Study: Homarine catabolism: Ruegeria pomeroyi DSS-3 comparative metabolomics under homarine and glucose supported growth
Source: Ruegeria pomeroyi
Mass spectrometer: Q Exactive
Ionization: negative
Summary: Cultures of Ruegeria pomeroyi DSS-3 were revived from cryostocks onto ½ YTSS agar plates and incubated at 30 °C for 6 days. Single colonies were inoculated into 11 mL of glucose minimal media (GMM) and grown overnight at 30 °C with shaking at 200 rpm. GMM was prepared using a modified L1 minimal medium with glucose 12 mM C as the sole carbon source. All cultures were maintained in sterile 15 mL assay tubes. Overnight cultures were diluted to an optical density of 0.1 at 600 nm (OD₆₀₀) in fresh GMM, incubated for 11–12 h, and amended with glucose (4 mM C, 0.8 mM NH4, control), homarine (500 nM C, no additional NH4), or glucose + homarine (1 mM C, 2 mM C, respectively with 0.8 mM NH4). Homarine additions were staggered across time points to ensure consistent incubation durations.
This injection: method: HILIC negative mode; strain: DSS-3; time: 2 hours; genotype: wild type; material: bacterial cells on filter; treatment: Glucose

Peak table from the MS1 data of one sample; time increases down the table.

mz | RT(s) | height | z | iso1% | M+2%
275.1138 | 96 | 3.9e4 | - | - | -
135.0441 | 96 | 3.6e4 | - | - | -
215.0094 | 96 | 3.5e4 | - | - | -
242.1761 | 97 | 6.6e4 | - | - | -
227.3464 | 97 | 5.1e4 | - | - | -
221.1181 | 97 | 3.5e4 | - | - | -
197.0814 | 97 | 6.9e4 | - | - | -
165.0188 | 97 | 6.1e4 | - | - | -
84.0272 | 97 | 4.4e4 | - | - | -
193.1074 | 97 | 4.3e4 | - | - | -
107.0239 | 98 | 1.7e5 | - | - | -
134.0713 | 98 | 1.1e5 | - | - | -
159.0066 | 98 | 8.0e4 | - | - | -
202.0728 | 98 | 6.3e4 | - | - | -
107.0369 | 98 | 5.2e4 | - | - | -
191.0930 | 98 | 4.8e4 | - | - | -
109.0507 | 98 | 4.5e4 | - | - | -
84.0442 | 98 | 4.1e4 | - | - | -
142.0400 | 98 | 4.0e4 | - | - | -
193.0136 | 98 | 3.9e4 | - | - | -
66.0085 | 99 | 2.0e5 | - | - | -
112.9980 | 99 | 1.3e5 | - | - | -
69.0081 | 99 | 1.2e5 | - | - | -
76.9868 | 99 | 9.3e4 | - | - | -
110.0428 | 99 | 4.6e4 | - | - | -
184.0620 | 99 | 4.2e4 | - | - | -
61.0270 | 99 | 4.2e4 | - | - | -
225.0891 | 99 | 4.2e4 | - | - | -
116.0341 | 99 | 4.1e4 | - | - | -
115.0501 | 99 | 3.8e4 | - | - | -
61.0103 | 99 | 3.4e4 | - | - | -
61.0167 | 100 | 1.8e5 | - | - | -
227.0921 | 100 | 9.5e4 | - | - | -
333.1192 | 100 | 8.8e4 | - | - | -
165.0401 | 100 | 6.9e4 | - | - | -
112.0391 | 100 | 3.8e4 | - | - | -
175.0970 | 101 | 3.6e4 | - | - | -
158.0463 | 101 | 3.6e4 | - | - | -
164.0821 | 102 | 4.6e4 | - | - | -
137.0458 | 102 | 3.6e4 | - | - | -
148.0619 | 102 | 3.5e4 | - | - | -
151.0617 | 102 | 3.3e4 | - | - | -
171.1018 | 103 | 2.2e5 | - | - | -
273.0980 | 103 | 5.2e4 | - | - | -
474.2862 | 103 | 4.4e4 | - | - | -
381.0891 | 104 | 3.3e5 | 1 | 16 | -
182.0452 | 105 | 8.6e4 | - | - | -
118.0399 | 106 | 1.7e5 | - | - | -
187.1333 | 106 | 7.0e4 | - | - | -
207.0115 | 106 | 4.8e4 | - | - | -
339.2000 | 106 | 3.7e4 | - | - | -
119.0238 | 106 | 3.3e4 | - | - | -
217.0418 | 107 | 8.4e4 | - | - | -
255.0873 | 107 | 8.2e4 | - | - | -
375.1295 | 107 | 4.8e4 | - | - | -
61.0260 | 107 | 4.7e4 | - | - | -
118.0035 | 107 | 3.6e4 | - | - | -
169.0862 | 108 | 3.4e4 | - | - | -
129.0546 | 109 | 1.3e5 | - | - | -
155.0704 | 109 | 4.9e4 | - | - | -
218.9963 | 109 | 4.1e4 | - | - | -
193.0499 | 109 | 3.7e4 | - | - | -
112.9844 | 109 | 1.8e5 | - | - | -
165.0548 | 109 | 4.5e4 | - | - | -
199.0064 | 110 | 1.4e5 | - | - | -
169.0134 | 110 | 7.0e4 | - | - | -
84.0442 | 110 | 4.8e4 | - | - | -
117.0909 | 110 | 4.7e4 | - | - | -
199.0610 | 110 | 4.1e4 | - | - | -
159.0838 | 111 | 3.4e5 | 1 | 13 | 46
183.1019 | 111 | 2.6e5 | - | - | -
154.0864 | 111 | 9.0e4 | - | - | -
305.1242 | 111 | 5.2e4 | - | - | -
170.0815 | 111 | 4.3e4 | - | - | -
187.0973 | 111 | 3.4e4 | - | - | -
224.9846 | 112 | 3.5e5 | - | - | -
180.0329 | 112 | 1.5e5 | - | - | -
214.0803 | 112 | 1.2e5 | - | - | -
137.0233 | 112 | 8.1e4 | - | - | -
227.3385 | 112 | 5.8e4 | - | - | -
199.0971 | 112 | 5.1e4 | - | - | -
225.0071 | 112 | 5.0e4 | - | - | -
300.1704 | 112 | 5.0e4 | - | - | -
61.0081 | 112 | 4.5e4 | - | - | -
136.0505 | 113 | 3.9e5 | - | - | -
175.0617 | 113 | 3.8e5 | - | - | -
124.0505 | 113 | 3.5e5 | - | - | -
150.0663 | 113 | 3.3e5 | - | - | -
131.0352 | 113 | 3.0e5 | - | - | -
157.0510 | 113 | 3.0e5 | - | - | -
159.0667 | 113 | 2.6e5 | - | - | -
108.0555 | 113 | 2.5e5 | - | - | -
162.0663 | 113 | 2.3e5 | - | - | -
138.0662 | 113 | 2.2e5 | - | - | -
177.0773 | 113 | 2.2e5 | - | - | -
189.0774 | 113 | 1.9e5 | - | - | -
133.0396 | 113 | 1.9e5 | - | - | -
95.0238 | 113 | 1.8e5 | - | - | -
149.0459 | 113 | 1.7e5 | - | - | -
173.0824 | 113 | 1.6e5 | - | - | -
202.0728 | 113 | 1.6e5 | - | - | -
93.0082 | 113 | 1.4e5 | - | - | -
198.0780 | 113 | 1.3e5 | - | - | -
187.0611 | 113 | 1.3e5 | - | - | -
172.0619 | 113 | 1.3e5 | - | - | -
165.0772 | 113 | 1.3e5 | - | - | -
162.0776 | 113 | 1.3e5 | - | - | -
204.0887 | 113 | 1.3e5 | - | - | -
144.0557 | 113 | 1.3e5 | - | - | -
190.0727 | 113 | 1.2e5 | - | - | -
216.0886 | 113 | 1.2e5 | - | - | -
191.0932 | 113 | 1.2e5 | - | - | -
164.0457 | 113 | 1.1e5 | - | - | -
90.0085 | 113 | 9.9e4 | - | - | -
160.0620 | 113 | 9.2e4 | - | - | -
152.0456 | 113 | 9.1e4 | - | - | -
89.0132 | 113 | 8.4e4 | - | - | -
146.0349 | 113 | 8.4e4 | - | - | -
188.0928 | 113 | 7.8e4 | - | - | -
110.0428 | 113 | 6.0e4 | - | - | -
210.0781 | 113 | 5.5e4 | - | - | -
215.0925 | 113 | 5.3e4 | - | - | -
98.0348 | 113 | 5.1e4 | - | - | -
87.0187 | 113 | 5.1e4 | - | - | -
158.0714 | 113 | 4.9e4 | - | - | -
101.0344 | 113 | 3.3e4 | - | - | -
99.0187 | 114 | 1.6e5 | - | - | -
296.1421 | 114 | 7.0e4 | - | - | -
61.0258 | 114 | 4.5e4 | - | - | -
94.0034 | 114 | 3.8e4 | - | - | -
168.0293 | 115 | 4.7e4 | - | - | -
227.0563 | 115 | 3.6e4 | - | - | -
138.0186 | 116 | 3.8e5 | - | - | -
171.0113 | 116 | 2.5e5 | - | - | -
164.0344 | 116 | 6.8e4 | - | - | -
250.1448 | 116 | 4.4e4 | - | - | -
265.1573 | 116 | 4.0e4 | - | - | -
185.1176 | 117 | 3.3e4 | - | - | -
96.9762 | 118 | 3.5e5 | - | - | -
157.0861 | 118 | 1.0e5 | - | - | -
373.0812 | 118 | 6.0e4 | - | - | -
146.0237 | 118 | 4.7e4 | - | - | -
78.9176 | 118 | 3.5e4 | - | - | -
93.0333 | 119 | 1.8e5 | - | - | -
131.0703 | 119 | 1.5e5 | - | - | -
213.0433 | 119 | 7.1e4 | - | - | -
258.9211 | 119 | 4.5e4 | - | - | -
183.0816 | 119 | 3.9e4 | - | - | -
98.9545 | 120 | 3.9e5 | - | - | -
61.0166 | 120 | 2.2e5 | - | - | -
150.0823 | 120 | 5.1e4 | - | - | -
135.0441 | 121 | 1.4e5 | - | - | -
363.1296 | 121 | 7.0e4 | - | - | -
139.0026 | 121 | 4.1e4 | - | - | -
206.1625 | 121 | 3.3e4 | - | - | -
156.9432 | 121 | 3.3e4 | - | - | -
148.0696 | 122 | 1.2e5 | - | - | -
150.0792 | 122 | 6.8e4 | - | - | -
150.0489 | 122 | 5.6e4 | - | - | -
297.0285 | 122 | 5.1e4 | - | - | -
169.0862 | 123 | 1.0e5 | - | - | -
195.0816 | 123 | 5.7e4 | - | - | -
155.9460 | 123 | 4.5e4 | - | - | -
351.1297 | 124 | 5.5e4 | - | - | -
61.0076 | 124 | 4.4e4 | - | - | -
169.0079 | 126 | 3.4e5 | - | - | -
173.1175 | 126 | 9.3e4 | - | - | -
139.0915 | 126 | 5.4e4 | - | - | -
66.0085 | 127 | 1.9e5 | - | - | -
115.0389 | 127 | 1.1e5 | - | - | -
185.0814 | 127 | 1.1e5 | - | - | -
166.0804 | 127 | 7.8e4 | - | - | -
193.1075 | 127 | 6.9e4 | - | - | -
135.9700 | 127 | 5.3e4 | - | - | -
133.0590 | 127 | 5.2e4 | - | - | -
140.0455 | 127 | 4.8e4 | - | - | -
215.0094 | 127 | 4.2e4 | - | - | -
164.0820 | 127 | 4.1e4 | - | - | -
150.0300 | 127 | 4.0e4 | - | - | -
120.0555 | 128 | 3.4e5 | - | - | -
107.0369 | 128 | 6.1e4 | - | - | -
84.0191 | 128 | 5.8e4 | - | - | -
164.8991 | 129 | 9.9e4 | - | - | -
61.0174 | 130 | 1.2e5 | - | - | -
162.9020 | 130 | 1.1e5 | - | - | -
151.0916 | 130 | 8.1e4 | - | - | -
76.0109 | 130 | 6.5e4 | - | - | -
207.1019 | 130 | 6.2e4 | - | - | -
241.0720 | 130 | 4.9e4 | - | - | -
103.0388 | 131 | 3.9e5 | - | - | -
137.0755 | 132 | 1.8e5 | - | - | -
109.0095 | 132 | 1.6e5 | - | - | -
203.0558 | 132 | 9.5e4 | - | - | -
74.9903 | 132 | 7.3e4 | - | - | -
179.0342 | 132 | 5.6e4 | - | - | -
145.0860 | 132 | 5.1e4 | - | - | -
265.1294 | 133 | 2.2e5 | - | - | -
61.0166 | 133 | 1.9e5 | - | - | -
159.1017 | 133 | 1.2e5 | - | - | -
143.0704 | 133 | 1.1e5 | - | - | -
